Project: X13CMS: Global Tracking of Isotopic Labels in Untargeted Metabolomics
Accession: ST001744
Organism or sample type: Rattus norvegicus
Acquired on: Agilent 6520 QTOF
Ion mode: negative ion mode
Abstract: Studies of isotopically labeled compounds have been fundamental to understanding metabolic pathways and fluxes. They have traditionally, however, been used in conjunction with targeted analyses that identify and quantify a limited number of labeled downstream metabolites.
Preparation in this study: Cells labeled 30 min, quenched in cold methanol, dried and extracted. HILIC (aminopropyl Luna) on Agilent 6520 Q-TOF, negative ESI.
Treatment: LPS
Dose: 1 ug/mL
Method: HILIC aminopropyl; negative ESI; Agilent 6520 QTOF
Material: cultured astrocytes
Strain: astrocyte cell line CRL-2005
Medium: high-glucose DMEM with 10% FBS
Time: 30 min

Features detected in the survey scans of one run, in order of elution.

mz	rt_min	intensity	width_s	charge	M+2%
761.972	14.85	2.9e3	6	-	-
803.981	14.85	2.8e3	8	-	-
871.967	14.85	2.7e3	5	-	-
664.028	14.85	2.6e3	8	-	-
608.072	14.85	2.6e3	20	-	-
294.080	14.85	2.4e3	7	-	-
442.065	14.87	7.7e3	31	-	-
509.020	14.87	5.4e3	101	-	-
540.074	14.87	4.2e3	39	-	-
831.953	14.87	4.0e3	27	-	-
327.097	14.87	2.6e3	22	-	-
524.067	14.88	7.2e3	31	-	-
913.950	14.88	3.9e3	6	-	-
749.952	14.88	3.3e3	7	-	-
376.072	14.88	3.2e3	25	-	-
1200.954	14.88	2.8e3	5	-	-
953.981	14.88	2.7e3	16	-	-
746.031	14.88	2.6e3	7	-	-
699.026	14.88	2.5e3	13	-	-
591.020	14.88	2.4e3	15	-	-
365.980	14.88	2.4e3	16	-	-
688.071	14.90	7.4e3	38	-	-
852.074	14.90	4.0e3	32	-	-
995.953	14.90	3.7e3	12	-	-
1036.961	14.90	3.1e3	31	-	-
1008.978	14.90	2.9e3	43	-	-
954.959	14.90	2.9e3	22	-	-
1035.979	14.90	2.7e3	12	-	-
781.024	14.90	2.7e3	17	-	-
1347.972	14.90	2.6e3	4	-	-
606.070	14.91	7.1e3	35	-	-
586.957	14.91	5.6e3	19	-	-
1118.963	14.91	3.0e3	48	-	-
934.073	14.91	2.6e3	13	-	-
617.025	14.91	2.5e3	11	-	-
1067.994	14.91	2.5e3	7	-	-
1147.960	14.91	2.5e3	8	-	-
1007.481	14.93	2.8e3	38	-	-
1283.961	14.93	2.7e3	15	-	-
828.021	14.93	2.4e3	10	-	-
